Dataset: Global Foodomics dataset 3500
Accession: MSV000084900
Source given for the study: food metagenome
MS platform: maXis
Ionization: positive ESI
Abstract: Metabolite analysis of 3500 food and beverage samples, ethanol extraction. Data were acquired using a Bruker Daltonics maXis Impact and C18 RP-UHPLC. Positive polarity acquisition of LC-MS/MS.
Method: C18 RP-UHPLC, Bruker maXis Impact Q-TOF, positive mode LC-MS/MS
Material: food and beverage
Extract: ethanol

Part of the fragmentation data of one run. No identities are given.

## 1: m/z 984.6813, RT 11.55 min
984.6812,318
982.2258,54
981.7102,50
883.0250,54
882.5371,48
821.6096,49
794.9785,42
541.3786,41
309.2751,76
308.2668,209
307.2633,999
263.2383,177
245.2272,116
239.1476,54
195.1228,76
177.1131,60
135.1159,54
133.0845,127
109.0999,41

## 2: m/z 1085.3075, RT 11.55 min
1085.3043,764
1083.7882,148
1083.2811,133
1082.7811,118
920.5939,42
919.5898,56
351.2917,43
311.2921,41
309.2762,80
308.2651,291
307.2637,999
264.2415,46
263.2374,273
245.2266,158
239.1498,60
133.0877,112
123.1174,46

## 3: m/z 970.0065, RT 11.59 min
970.0091,303
966.6779,45
966.3344,46
865.6359,50
821.6063,46
585.3947,55
309.2774,88
308.2676,149
307.2629,999
263.2369,157
245.2233,67
195.1224,48
177.1127,44
133.0854,128

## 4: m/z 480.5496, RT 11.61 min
480.5498,999
479.3340,104

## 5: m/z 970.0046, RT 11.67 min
970.0067,332
966.6758,61
909.6605,57
865.6432,58
822.6160,59
821.6137,95
351.2861,44
327.2025,42
309.2780,64
308.2662,225
307.2627,999
263.2353,150
245.2266,87
239.1492,103
195.1221,67
177.1129,100
151.0972,41
133.0871,165
97.1010,40

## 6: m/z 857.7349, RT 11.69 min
857.7307,135
591.4484,51
444.3919,55
443.3903,130
442.3763,102
441.3719,323
429.3724,64
308.2662,60
307.2641,368
283.0206,71
263.2364,75
219.1359,45
205.1216,53
179.1073,104
177.0909,50
175.0750,51
166.0939,102
165.0903,999

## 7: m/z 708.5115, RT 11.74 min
665.4554,78
664.4568,455
663.4554,882
609.3990,96
608.3942,443
607.3911,999
553.3369,59
552.3325,362
551.3284,878
497.2776,45
496.2694,265
495.2654,608
439.2015,110

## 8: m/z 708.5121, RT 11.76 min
665.4589,95
664.4575,401
663.4540,861
609.3998,71
608.3951,431
607.3922,987
553.3354,75
552.3321,404
551.3279,999
496.2725,262
495.2662,831
440.2061,50
439.2039,161

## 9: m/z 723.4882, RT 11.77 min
687.4477,51
686.4375,263
685.4357,999
664.4589,46
663.4531,101
608.3900,68
607.3891,148
552.3291,48
551.3253,126
496.2693,48
495.2659,103

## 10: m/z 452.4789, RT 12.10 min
452.4838,999
450.4835,48
200.2031,82
187.0363,109

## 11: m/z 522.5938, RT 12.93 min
522.5965,999
520.5786,99
165.0895,144

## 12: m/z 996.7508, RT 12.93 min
996.7494,426
995.2343,79
995.1758,42
994.7291,65
993.3578,48
905.5520,49
905.0470,57
481.3541,52
309.2863,47
308.2669,206
307.2621,999
263.2333,117
245.2252,89
239.1526,42
195.1209,57
133.0861,121
89.0618,41

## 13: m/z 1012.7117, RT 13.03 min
926.5602,48
309.2775,102
308.2664,221
307.2632,999
283.1744,66
263.2382,176
245.2268,105
239.1522,66
221.1381,46
177.1102,54
133.0848,109
89.0605,61

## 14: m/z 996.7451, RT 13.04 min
996.7544,420
995.2364,86
994.7197,77
906.0488,45
905.5586,49
905.0518,92
904.5447,56
789.4412,60
585.3940,41
351.2884,46
309.2780,108
308.2665,291
307.2635,999
263.2352,192
245.2264,126
239.1488,59
195.1227,61
177.1105,92
147.1162,44
133.0859,152

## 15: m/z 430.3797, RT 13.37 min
430.3821,309
266.9209,44
205.1194,98
166.0946,150
165.0903,999
164.0829,231
